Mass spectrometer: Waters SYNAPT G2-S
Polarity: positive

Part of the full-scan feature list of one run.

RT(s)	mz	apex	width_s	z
34	172.108	7.8e2	6	-
34	206.102	6.5e2	7	-
35	187.108	5.9e3	5	-
35	245.114	4.8e3	5	-
35	132.066	4.0e3	5	-
35	156.077	3.8e3	5	-
35	239.140	3.7e3	6	-
35	351.176	3.4e3	3	-
35	260.113	3.3e3	3	-
35	255.134	2.4e3	5	-
35	175.108	2.3e3	3	-
35	200.092	2.3e3	11	-
35	265.086	2.0e3	7	-
35	176.129	1.9e3	5	-
35	291.128	1.7e3	7	-
35	228.098	1.6e3	5	-
35	247.129	1.4e3	7	-
35	278.123	1.3e3	5	-
35	147.113	1.3e3	5	-
35	146.028	9.2e2	7	-
35	276.120	7.8e2	5	-
37	231.171	8.6e3	3	1
37	124.087	6.5e3	4	-
37	186.022	5.9e3	7	-
37	166.098	5.7e3	4	-
37	112.112	3.6e3	3	-
37	183.113	3.5e3	3	-
37	333.164	3.4e3	4	-
37	291.155	2.8e3	3	-
37	211.108	2.6e3	5	-
37	183.069	2.6e3	3	-
37	204.033	2.4e3	6	-
37	165.058	1.9e3	3	-
37	112.076	1.9e3	11	-
37	216.098	1.9e3	4	-
37	269.113	1.8e3	5	-
37	308.123	1.8e3	3	-
37	363.069	1.2e3	4	-
37	306.119	1.1e3	6	-
37	217.068	1.1e3	8	-
37	174.887	1.1e3	7	-
37	109.077	1.0e3	5	-
37	200.129	9.3e2	9	-
37	218.102	9.1e2	6	-
37	228.125	8.1e2	7	-
37	246.147	7.7e2	4	-
37	251.041	6.7e2	5	-
37	272.171	6.6e2	7	-
37	244.092	5.1e2	8	-
38	172.061	6.2e3	4	-
38	217.155	5.5e3	3	-
38	268.946	5.1e3	5	-
38	133.061	4.9e3	5	-
38	313.052	4.8e3	5	-
38	252.972	4.4e3	6	-
38	101.060	4.3e3	4	-
38	261.145	3.9e3	4	-
38	343.063	2.6e3	3	-
38	129.066	2.2e3	10	-
38	236.998	1.3e3	4	-
38	158.027	9.8e2	7	-
38	184.074	7.7e2	4	-
38	163.043	5.9e2	8	-
38	201.124	5.3e2	5	-
39	136.062	9.1e3	3	-
39	121.040	5.9e3	6	-
39	302.087	5.7e3	3	-
39	152.057	5.0e3	3	-
39	393.983	4.3e3	3	-
39	389.020	3.3e3	4	-
39	139.097	2.5e3	7	-
39	273.156	2.1e3	6	-
39	426.063	2.0e3	4	-
39	446.977	1.9e3	4	-
39	1029.291	1.5e3	6	-
39	201.956	1.1e3	9	-
39	192.033	9.8e2	11	-
40	171.077	7.0e3	4	-
40	341.048	6.2e3	4	-
40	429.079	6.1e3	4	-
40	199.043	5.6e3	3	-
40	250.038	5.5e3	7	-
40	258.098	4.7e3	5	-
40	248.113	4.5e3	3	-
40	391.009	4.1e3	6	-
40	276.108	4.0e3	4	-
40	195.076	3.0e3	4	-
40	413.106	2.6e3	4	-
40	214.071	2.6e3	7	-
40	256.093	2.5e3	4	-
40	160.061	2.1e3	6	-
40	127.087	2.1e3	12	-
40	257.150	2.1e3	3	-
40	393.101	1.5e3	10	-
40	319.025	1.3e3	7	-
40	301.041	9.5e2	4	-
40	160.043	6.2e2	4	-
40	315.156	5.6e2	10	-
41	155.045	8.3e3	4	-
41	154.098	4.7e3	4	-
